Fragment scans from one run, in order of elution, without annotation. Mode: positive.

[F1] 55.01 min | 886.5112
# ProductMz  Relative
69.0707  0.057
145.1014  0.024
155.0859  0.135
173.0964  0.495
175.1120  0.048
191.1069  1.000
192.1104  0.052
251.1794  0.080
271.0971  0.098
275.0704  0.108
305.1176  0.210
317.1172  0.069
323.1281  0.407
324.1313  0.042
349.1436  0.073
363.1220  0.024
375.3048  0.075
377.3208  0.172

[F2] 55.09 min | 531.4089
# ProductMz  Relative
55.0188  0.021
57.0708  0.114
59.0613  0.026
69.0707  0.071
71.0864  0.076
73.0292  0.156
77.0063  0.040
83.0864  0.031
85.1019  0.058
97.1018  0.055
105.0010  1.000
111.1173  0.026

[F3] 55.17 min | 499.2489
# ProductMz  Relative
69.0707  0.044
72.0815  0.046
97.0654  0.027
123.0808  0.032
147.0441  0.054
291.1387  0.028
319.1324  0.027
321.1497  0.023
347.1273  0.037
360.0990  0.030
375.1227  1.000
376.1260  0.150
387.1223  0.038
431.1864  0.288
432.1896  0.073
443.1871  0.037

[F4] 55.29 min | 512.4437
# ProductMz  Relative
55.0551  0.036
69.0707  0.036
72.0816  1.000
73.0849  0.020
86.0971  0.320
109.1017  0.025
118.0868  0.023
132.1022  0.212
186.1491  0.031
219.2107  0.033
237.2217  0.036
308.2950  0.554
309.2981  0.071
326.3055  0.056
336.2895  0.335
337.2931  0.047
354.3004  0.191

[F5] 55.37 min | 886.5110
# ProductMz  Relative
69.0707  0.045
155.0857  0.100
159.1170  0.027
173.0963  0.380
191.1068  1.000
192.1101  0.037
249.1637  0.030
251.1798  0.081
295.0968  0.067
305.1172  0.070
317.1176  0.050
323.1277  0.504
324.1313  0.029
335.1275  0.051
363.1226  0.067
375.3052  0.073
377.3201  0.203
383.1494  0.028

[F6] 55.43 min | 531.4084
# ProductMz  Relative
57.0708  0.131
58.9959  0.022
59.0613  0.021
69.0707  0.051
71.0863  0.107
73.0292  0.162
77.0063  0.055
83.0862  0.037
85.1019  0.075
97.0654  0.027
97.1017  0.046
99.0446  0.020
105.0010  1.000
111.1173  0.027
123.0807  0.029
175.1121  0.022

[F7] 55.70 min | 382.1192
# ProductMz  Relative
95.0498  0.032
105.0340  1.000
106.0374  0.035
106.0656  0.026
134.0603  0.385
249.0661  0.814
250.0695  0.069
338.1286  0.042
364.1080  0.114
382.1188  0.294

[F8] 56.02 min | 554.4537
# ProductMz  Relative
59.0613  0.044
69.0707  0.039
72.0816  0.411
86.0971  0.370
132.1022  0.171
186.1494  0.048
206.1544  0.043
208.1699  0.055
217.1950  0.036
231.1706  0.081
234.1858  0.038
279.2322  0.034
332.2947  0.274
349.2931  0.053
350.3052  1.000
351.3084  0.105
378.3005  0.215
396.3116  0.085

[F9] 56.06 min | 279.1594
# ProductMz  Relative
57.0708  0.073
149.0235  1.000
150.0268  0.041
151.0629  0.031
166.0864  0.192
167.0898  0.030

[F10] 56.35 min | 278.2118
# ProductMz  Relative
57.0708  0.042
97.0654  0.013
115.0394  0.031
129.0185  0.026
133.0498  0.029
149.0235  0.612
151.0629  0.087
157.0497  0.174
158.0530  0.048
166.0864  0.644
167.0898  0.027
278.2116  1.000

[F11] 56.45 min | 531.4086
# ProductMz  Relative
55.0187  0.022
57.0708  0.124
58.9958  0.026
59.0612  0.022
69.0707  0.056
71.0863  0.110
73.0292  0.169
74.0972  0.032
77.0062  0.060
83.0863  0.033
85.1019  0.074
97.0653  0.022
97.1018  0.053
105.0010  1.000
106.0043  0.022
111.1172  0.022

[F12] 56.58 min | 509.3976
# ProductMz  Relative
69.0707  0.112
72.0816  0.691
86.0971  0.591
132.1021  0.199
186.1494  0.078
206.1544  0.064
208.1698  0.083
219.2110  0.053
231.1708  0.089
279.2321  0.066
332.2947  0.337
350.3055  1.000
351.3083  0.120
371.1016  0.051
372.1055  0.111
373.1098  0.066
378.3005  0.086
384.1066  0.068

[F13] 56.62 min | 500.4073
# ProductMz  Relative
59.0613  0.027
123.0808  0.026
155.1181  0.046
159.0767  0.021
198.1241  1.000
199.1277  0.045
213.1237  0.143
223.0607  0.023
230.1503  0.220
245.1500  0.027
296.2954  0.156
468.3813  0.041

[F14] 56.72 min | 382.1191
# ProductMz  Relative
95.0497  0.030
105.0340  1.000
106.0374  0.042
106.0657  0.020
134.0603  0.389
249.0661  0.876
250.0696  0.066
338.1287  0.047
364.1078  0.123
382.1189  0.283

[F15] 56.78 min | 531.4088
# ProductMz  Relative
57.0708  0.124
69.0707  0.052
71.0863  0.111
73.0292  0.176
77.0063  0.043
83.0862  0.030
85.1019  0.070
97.0653  0.021
97.1018  0.046
105.0010  1.000
111.1173  0.023

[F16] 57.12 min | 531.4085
# ProductMz  Relative
57.0708  0.124
58.9959  0.024
69.0707  0.071
71.0864  0.111
73.0292  0.182
74.0972  0.026
77.0063  0.065
83.0862  0.028
85.1019  0.081
97.1018  0.043
105.0010  1.000
111.1174  0.026

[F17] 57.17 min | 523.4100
# ProductMz  Relative
69.0707  0.382
72.0816  0.491
170.0603  0.226
184.1124  0.333
224.1073  0.241
327.1126  0.244
341.0920  1.000
342.0959  0.216
343.1077  0.299
353.0918  0.229
355.1074  0.377
369.0871  0.578
381.0873  0.322
381.1601  0.508
391.1445  0.203
399.0981  0.444
409.1555  0.642
437.1505  0.266

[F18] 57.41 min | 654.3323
# ProductMz  Relative
147.1171  0.042
239.0468  0.027
337.0233  0.153
393.0865  0.247
469.1186  0.119
525.1810  0.648
526.1830  0.068
581.2433  1.000
582.2460  0.146
637.3066  0.105

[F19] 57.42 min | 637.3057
# ProductMz  Relative
57.0707  0.101
83.0498  0.078
95.0862  0.029
97.0654  0.038
99.0445  0.035
123.0807  0.038
147.1168  0.159
239.0467  0.114
295.1100  0.033
337.0232  0.800
337.1665  0.033
393.0862  0.673
394.0899  0.046
469.1180  0.330
525.1806  1.000
526.1856  0.090
581.2433  0.741
582.2480  0.176

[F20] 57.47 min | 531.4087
# ProductMz  Relative
55.0187  0.021
57.0708  0.122
58.9958  0.024
69.0707  0.059
71.0863  0.116
73.0292  0.177
77.0063  0.051
83.0862  0.036
85.1019  0.076
97.1017  0.041
105.0010  1.000

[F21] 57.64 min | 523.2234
# ProductMz  Relative
69.0707  0.350
170.0604  0.208
184.1126  0.302
224.1075  0.240
234.0918  0.141
313.0975  0.183
327.1132  0.226
341.0924  1.000
343.1082  0.308
353.0922  0.229
355.1080  0.351
369.0873  0.517
381.0878  0.314
381.1602  0.483
391.1447  0.214
399.0986  0.404
409.1557  0.637
437.1505  0.190

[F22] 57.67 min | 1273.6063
# ProductMz  Relative
337.0234  0.131
393.0871  0.169
469.1196  0.083
525.1812  0.580
526.1842  0.071
581.2437  1.000
582.2471  0.142
637.3065  0.097

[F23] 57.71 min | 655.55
# ProductMz  Relative
69.0707  0.041
147.1170  0.051
239.0471  0.046
337.0237  0.169
338.0270  0.055
375.3049  0.052
393.0868  0.237
393.3159  0.038
394.0903  0.136
469.1187  0.081
470.1221  0.082
525.1810  0.345
526.1844  0.594
527.1871  0.099
581.2432  0.354
582.2468  1.000
583.2495  0.186
638.3087  0.100

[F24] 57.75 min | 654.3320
# ProductMz  Relative
57.0708  0.025
147.1171  0.042
239.0470  0.038
295.1101  0.021
337.0235  0.152
393.0867  0.246
469.1186  0.102
525.1809  0.649
526.1839  0.083
581.2432  1.000
582.2467  0.141
637.3055  0.081

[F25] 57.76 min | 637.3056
# ProductMz  Relative
57.0708  0.085
83.0499  0.065
147.1169  0.146
189.1641  0.038
227.0471  0.027
239.0468  0.126
295.1097  0.053
337.0233  0.651
338.0266  0.059
393.0865  0.709
394.0909  0.074
413.0555  0.030
469.1184  0.332
470.1221  0.048
525.1807  1.000
526.1843  0.189
581.2432  0.741
582.2466  0.163

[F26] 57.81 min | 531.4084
# ProductMz  Relative
57.0708  0.107
69.0707  0.059
71.0863  0.120
73.0292  0.162
77.0063  0.065
83.0863  0.028
85.1019  0.078
97.1018  0.054
105.0010  1.000
111.1174  0.027

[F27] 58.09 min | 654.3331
# ProductMz  Relative
147.1170  0.021
337.0237  0.134
358.9801  0.027
393.0866  0.239
469.1191  0.081
525.1418  0.023
525.1811  0.614
526.1849  0.077
581.2434  1.000
582.2471  0.150
637.3069  0.065
647.2298  0.021

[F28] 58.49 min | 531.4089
# ProductMz  Relative
57.0708  0.115
58.9959  0.027
69.0707  0.055
71.0864  0.123
73.0292  0.172
77.0064  0.058
85.1019  0.074
97.1018  0.058
105.0010  1.000
111.1174  0.021

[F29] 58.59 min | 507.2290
# ProductMz  Relative
69.0707  0.154
86.0971  0.066
327.1125  0.134
343.1072  0.053
355.1074  0.180
370.0941  0.050
371.1028  0.505
372.1061  0.071
382.0947  0.047
383.1027  0.288
421.1541  0.042
429.2775  0.161
430.2807  0.082
438.1583  0.139
439.1655  0.106
447.2879  1.000
448.2914  0.540
451.1666  0.052

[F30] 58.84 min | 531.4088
# ProductMz  Relative
57.0708  0.109
58.9959  0.024
69.0707  0.060
71.0863  0.116
73.0292  0.176
77.0063  0.046
83.0863  0.028
85.1019  0.071
97.1018  0.052
105.0010  1.000
111.1172  0.028

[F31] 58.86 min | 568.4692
# ProductMz  Relative
59.0612  0.033
69.0707  0.032
72.0816  0.338
74.0972  0.058
86.0971  0.287
104.1075  0.032
132.1022  0.135
186.1490  0.070
222.1852  0.029
293.2479  0.045
346.3105  0.181
364.3209  1.000
365.3240  0.151
392.3165  0.161
410.3273  0.083

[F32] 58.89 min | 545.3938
# ProductMz  Relative
59.0613  0.013
85.0656  0.013
95.0861  0.014
97.0654  0.011
123.0808  0.034
386.3045  0.038
432.3096  0.544
433.3119  0.073
449.9051  0.012
545.3932  1.000

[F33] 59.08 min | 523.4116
# ProductMz  Relative
69.0707  0.052
72.0816  0.587
86.0971  0.504
109.1017  0.025
123.1172  0.037
132.1022  0.197
186.1492  0.119
196.1335  0.046
219.2111  0.041
222.1856  0.034
231.1708  0.026
293.2478  0.056
346.3106  0.219
347.3142  0.034
364.3210  1.000
365.3246  0.148
392.3161  0.083
410.3275  0.043

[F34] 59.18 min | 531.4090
# ProductMz  Relative
55.0187  0.024
57.0708  0.132
58.9959  0.023
69.0707  0.059
71.0863  0.114
73.0292  0.183
77.0063  0.053
83.0862  0.028
85.1018  0.078
97.1017  0.044
105.0010  1.000
111.1173  0.025

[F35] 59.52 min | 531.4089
# ProductMz  Relative
55.0188  0.024
57.0708  0.124
58.9959  0.020
69.0708  0.057
71.0864  0.095
73.0293  0.171
77.0064  0.053
85.1019  0.080
97.1018  0.043
105.0011  1.000
111.1174  0.023

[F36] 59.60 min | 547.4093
# ProductMz  Relative
71.0863  0.011
81.0706  0.009
95.0861  0.010
97.0654  0.012
102.9853  0.092
105.0010  0.012
120.9957  0.150
154.0838  0.041
196.0940  0.050
253.1526  0.013
309.1786  0.061
388.3195  0.014
416.3130  0.063
434.3249  0.230
435.3281  0.046
491.3833  0.047
492.3845  0.013
547.4084  1.000

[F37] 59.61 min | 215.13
# ProductMz  Relative
95.0861  0.726
97.0654  0.803
109.1018  0.862
123.0807  1.000
137.0965  0.265
151.1485  0.292
173.0791  0.281

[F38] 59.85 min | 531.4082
# ProductMz  Relative
55.0187  0.041
57.0707  0.144
69.0707  0.056
71.0863  0.114
73.0292  0.176
77.0063  0.057
83.0862  0.043
85.1018  0.080
97.1018  0.043
105.0009  1.000
115.0217  0.024

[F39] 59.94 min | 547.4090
# ProductMz  Relative
102.9853  0.011
120.9958  0.023
154.0841  0.050
196.0949  0.043
253.1525  0.018
309.1788  0.077
316.2613  0.008
335.2559  0.009
388.3182  0.024
416.3144  0.042
417.3181  0.007
434.3253  0.243
435.3289  0.040
491.3831  0.062
492.3860  0.009
547.4088  1.000

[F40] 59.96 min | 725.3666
# ProductMz  Relative
214.0965  0.028
332.1380  0.086
376.1282  0.207
403.1161  0.026
404.1232  0.221
405.1263  0.026
419.1474  0.170
420.1506  0.022
463.1372  1.000
464.1417  0.171
647.2573  0.031
725.3674  0.138

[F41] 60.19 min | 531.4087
# ProductMz  Relative
55.0188  0.038
57.0708  0.160
69.0708  0.065
71.0863  0.114
73.0292  0.167
77.0065  0.053
83.0863  0.026
85.1019  0.063
97.1018  0.054
105.0010  1.000
111.1174  0.028

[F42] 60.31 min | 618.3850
# ProductMz  Relative
69.0707  0.020
81.0705  0.024
95.0862  0.033
104.1075  0.022
123.1173  0.023
168.9092  0.015
430.3054  0.031
449.0039  0.020
458.2997  0.024
465.7503  0.018
476.3105  0.108
486.1182  0.023
501.3422  0.117
532.4461  0.018
547.3473  0.495
548.3493  0.077
561.6276  0.020
618.3842  1.000

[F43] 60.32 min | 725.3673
# ProductMz  Relative
332.1381  0.065
376.1280  0.190
403.1157  0.034
404.1238  0.262
405.1281  0.039
419.1474  0.117
463.1375  1.000
464.1411  0.150
725.3664  0.105

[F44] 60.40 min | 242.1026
# ProductMz  Relative
113.0601  0.041
123.0807  0.023
183.1383  0.059
200.2005  0.036
210.0763  1.000
211.0797  0.024
225.0661  0.089

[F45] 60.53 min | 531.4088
# ProductMz  Relative
57.0708  0.104
58.9959  0.024
69.0707  0.057
71.0863  0.112
73.0292  0.173
77.0063  0.052
83.0862  0.029
85.1019  0.078
89.0062  0.022
97.1018  0.056
105.0010  1.000
111.1173  0.023
115.0216  0.021

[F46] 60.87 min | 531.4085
# ProductMz  Relative
55.0187  0.028
57.0708  0.110
58.9959  0.026
69.0707  0.055
71.0863  0.108
73.0292  0.178
77.0063  0.046
83.0862  0.029
85.1018  0.079
89.0062  0.032
97.1017  0.051
105.0009  1.000
111.1172  0.029
115.0216  0.036
143.0162  0.028

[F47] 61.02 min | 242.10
# ProductMz  Relative
57.0708  0.023
113.0602  0.039
137.0963  0.021
183.1385  0.040
210.0764  1.000
211.0800  0.065
225.0662  0.065

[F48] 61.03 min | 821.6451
# ProductMz  Relative
69.0707  0.176
81.0707  0.046
83.0862  0.066
109.1016  0.040
123.1172  0.040
173.0965  0.252
175.1121  0.192
191.1069  1.000
192.1102  0.059
213.1278  0.078
215.1434  0.129
267.1747  0.047
269.1903  0.045
323.2372  0.058
393.3158  0.503
394.3190  0.068
411.3266  0.516
412.3297  0.076

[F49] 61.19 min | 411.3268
# ProductMz  Relative
69.0707  0.219
81.0706  0.041
83.0863  0.071
107.0861  0.032
109.1018  0.041
173.0965  0.398
175.1121  0.237
191.1070  1.000
192.1103  0.070
201.1278  0.035
213.1278  0.087
215.1434  0.111
267.1747  0.037
269.1903  0.030
323.2371  0.039
393.3158  0.258
394.3194  0.053
411.3268  0.094

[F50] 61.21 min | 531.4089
# ProductMz  Relative
55.0188  0.042
57.0708  0.113
58.9959  0.022
69.0707  0.062
71.0863  0.114
73.0292  0.187
77.0063  0.067
83.0862  0.028
85.1019  0.073
89.0063  0.045
97.1018  0.051
105.0010  1.000
106.0043  0.020
111.1173  0.028
115.0217  0.069
143.0164  0.072

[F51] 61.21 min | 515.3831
# ProductMz  Relative
55.0188  0.281
71.0863  0.012
72.0816  0.014
73.0291  0.033
86.0971  0.030
87.0269  0.031
89.0062  0.275
99.0447  0.009
109.1017  0.009
115.0217  0.324
121.1013  0.009
140.0683  0.099
143.0163  0.293
154.0841  0.032
402.2986  0.085
416.3140  0.088
433.3094  0.011
515.3829  1.000

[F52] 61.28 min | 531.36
# ProductMz  Relative
55.0188  0.035
57.0708  0.100
58.9959  0.025
69.0708  0.056
71.0864  0.117
73.0292  0.191
77.0064  0.052
83.0863  0.036
85.1019  0.072
89.0063  0.047
97.1019  0.054
105.0011  1.000
111.1174  0.026
115.0218  0.046
143.0164  0.052
531.3562  0.042

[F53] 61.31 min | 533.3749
# ProductMz  Relative
55.0188  0.470
57.0708  0.184
69.0708  0.081
71.0864  0.182
73.0292  0.282
77.0063  0.070
83.0863  0.058
85.1019  0.101
87.0270  0.048
89.0063  0.446
97.1017  0.078
105.0010  1.000
106.0044  0.141
106.9968  0.315
115.0217  0.616
143.0164  0.674
144.0199  0.061
533.3685  0.097

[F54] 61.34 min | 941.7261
# ProductMz  Relative
69.0707  0.170
83.0863  0.045
105.0010  0.656
173.0965  0.227
175.1119  0.203
191.1069  1.000
213.1280  0.081
215.1435  0.108
393.3159  0.601
394.3201  0.076
411.3265  0.529
412.3310  0.102
493.4015  0.651
494.4036  0.237
495.4159  0.190
515.3818  0.191
516.3869  0.043
531.3575  0.085

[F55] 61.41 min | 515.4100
# ProductMz  Relative
55.0188  0.150
89.0062  0.158
115.0216  0.211
140.0683  0.870
141.0718  0.029
143.0164  0.167
298.2510  0.104
398.3038  0.128
402.2980  0.029
416.3143  1.000
417.3178  0.158

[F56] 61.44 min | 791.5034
# ProductMz  Relative
140.0683  0.081
299.1105  0.103
398.3039  0.029
416.3148  0.080
515.3827  1.000
516.3857  0.160

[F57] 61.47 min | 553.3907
# ProductMz  Relative
59.0613  0.646
60.0565  0.122
60.0817  0.332
60.9566  0.027
81.0705  0.030
86.0971  0.111
95.0861  0.034
104.1080  0.030
109.1016  0.044
123.1173  0.033
277.1413  0.036
299.1108  0.033
313.1809  1.000
314.1829  0.087
348.3275  0.032
435.8539  0.029
504.6822  0.028
553.3868  0.043

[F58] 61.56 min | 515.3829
# ProductMz  Relative
55.0188  0.053
89.0062  0.044
115.0216  0.066
140.0684  0.152
143.0163  0.064
298.2509  0.020
398.3040  0.021
402.2982  0.007
416.3143  0.170
417.3172  0.029
515.3827  1.000

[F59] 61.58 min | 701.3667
# ProductMz  Relative
95.0862  0.026
104.1075  0.022
109.1017  0.020
332.1374  0.083
376.1276  0.201
403.1159  0.051
404.1235  0.282
405.1279  0.022
419.1477  0.143
463.1373  1.000
464.1405  0.162
515.3845  0.021
701.3666  0.165

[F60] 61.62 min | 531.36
# ProductMz  Relative
55.0187  0.028
57.0708  0.108
58.9959  0.024
69.0707  0.057
71.0863  0.118
73.0292  0.175
77.0063  0.058
83.0862  0.029
85.1019  0.073
89.0062  0.037
97.1018  0.049
105.0010  1.000
111.1173  0.026
115.0216  0.055
143.0163  0.043
531.3542  0.036

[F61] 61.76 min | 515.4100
# ProductMz  Relative
55.0188  0.556
73.0292  0.057
86.0971  0.061
87.0270  0.062
89.0063  0.516
95.0862  0.048
115.0217  0.681
140.0684  0.353
143.0164  0.540
154.0841  0.732
284.2354  0.054
298.2507  0.047
384.2872  0.098
398.3032  0.077
402.2985  1.000
403.3020  0.183
416.3145  0.463
417.3171  0.062

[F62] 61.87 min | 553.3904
# ProductMz  Relative
59.0613  0.147
60.0816  0.101
69.0708  0.025
72.0816  0.034
77.9876  0.028
86.0971  0.039
95.0862  0.038
109.1018  0.044
121.1023  0.032
123.1173  0.036
133.9671  0.028
252.0236  0.025
263.1992  0.026
277.1771  0.037
299.1099  0.057
313.1807  1.000
314.1831  0.029
449.8831  0.045

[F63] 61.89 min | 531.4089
# ProductMz  Relative
55.0188  0.021
57.0708  0.099
58.9959  0.026
69.0707  0.060
71.0863  0.110
73.0292  0.179
77.0063  0.057
83.0863  0.032
85.1019  0.070
89.0062  0.043
97.1018  0.047
105.0010  1.000
111.1174  0.024
115.0217  0.054
143.0163  0.044

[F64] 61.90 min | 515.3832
# ProductMz  Relative
55.0187  0.133
57.0708  0.008
59.0612  0.008
73.0293  0.009
86.0971  0.007
89.0062  0.128
95.0861  0.008
102.0919  0.008
109.1014  0.007
115.0216  0.183
140.0682  0.049
143.0163  0.153
154.0839  0.115
384.2851  0.008
402.2982  0.167
403.3008  0.024
416.3138  0.069
515.3823  1.000

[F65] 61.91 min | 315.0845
# ProductMz  Relative
69.0707  0.035
81.0706  0.042
91.0549  1.000
92.0583  0.449
95.0863  0.066
109.1018  0.066
111.0446  0.036
119.1289  0.034
149.0237  0.284
149.0597  0.046
150.0270  0.254
181.9213  0.054
195.9710  0.044
199.0379  0.037
273.1450  0.052

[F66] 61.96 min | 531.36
# ProductMz  Relative
55.0187  0.033
57.0708  0.103
58.9959  0.026
69.0707  0.056
71.0863  0.102
73.0292  0.169
77.0063  0.054
83.0862  0.029
85.1018  0.070
89.0062  0.038
97.1018  0.055
105.0010  1.000
111.1172  0.028
115.0217  0.048
143.0163  0.036

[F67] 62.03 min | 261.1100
# ProductMz  Relative
69.0708  0.019
70.9137  0.017
95.0862  0.033
97.0655  0.037
109.0652  0.022
113.0603  0.026
123.0807  0.036
125.9661  0.020
144.1022  0.029
169.0859  0.032
173.1321  0.023
183.1028  0.022
261.1101  1.000

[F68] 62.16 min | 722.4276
# ProductMz  Relative
81.0706  0.026
95.0861  0.066
155.0858  0.023
173.0964  1.000
174.0997  0.059
175.1120  0.067
191.1068  0.543
203.0340  0.096
301.1218  0.023
317.1185  0.081
329.1169  0.248
335.1285  0.050
345.1119  0.123
346.1166  0.023
347.1274  0.061
363.1230  0.169
391.1182  0.104
423.1447  0.023

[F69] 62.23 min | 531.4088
# ProductMz  Relative
55.0188  0.025
57.0708  0.111
58.9959  0.022
69.0707  0.056
71.0863  0.114
73.0292  0.178
77.0063  0.057
83.0862  0.034
85.1019  0.076
89.0062  0.028
97.1018  0.058
105.0010  1.000
111.1173  0.029
115.0217  0.028
143.0164  0.024
418.3298  0.032
531.4134  0.104

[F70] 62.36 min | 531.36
# ProductMz  Relative
55.0187  0.029
57.0708  0.136
58.9959  0.029
69.0707  0.059
71.0863  0.099
73.0292  0.184
77.0063  0.048
83.0862  0.026
85.1018  0.076
97.1016  0.045
105.0010  1.000
111.1172  0.028
154.0840  0.063
418.3297  0.100

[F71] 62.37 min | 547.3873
# ProductMz  Relative
57.0707  0.089
69.0707  0.091
71.0862  0.073
73.0292  0.045
74.9908  0.036
81.0706  0.025
83.0864  0.073
90.9773  0.026
95.0861  0.041
97.1017  0.038
102.9854  0.445
105.0010  0.105
109.1015  0.032
111.1172  0.026
120.9958  1.000
193.0168  0.034
434.3251  0.046
480.2022  0.026

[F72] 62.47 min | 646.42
# ProductMz  Relative
86.0972  0.032
95.0863  0.042
109.1015  0.033
140.0686  0.205
209.0831  0.033
260.8750  0.030
303.3751  0.035
393.7835  0.038
417.4385  0.035
453.8133  0.033
458.3378  0.036
478.2299  0.048
504.3416  0.136
521.2057  0.041
529.3738  0.056
575.3792  0.593
576.3848  0.061
646.4156  1.000

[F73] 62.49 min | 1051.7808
# ProductMz  Relative
529.3987  0.112
530.4001  0.099
531.4082  0.030
543.4128  0.132
544.4172  0.117
545.3722  1.000
546.3765  0.108

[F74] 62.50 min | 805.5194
# ProductMz  Relative
154.0838  0.062
299.1106  0.085
416.3138  0.105
529.3983  1.000
530.4019  0.137

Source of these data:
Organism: Aspergillus terreus
Instrument: Q Exactive
Dataset: FAC-MS A terreus
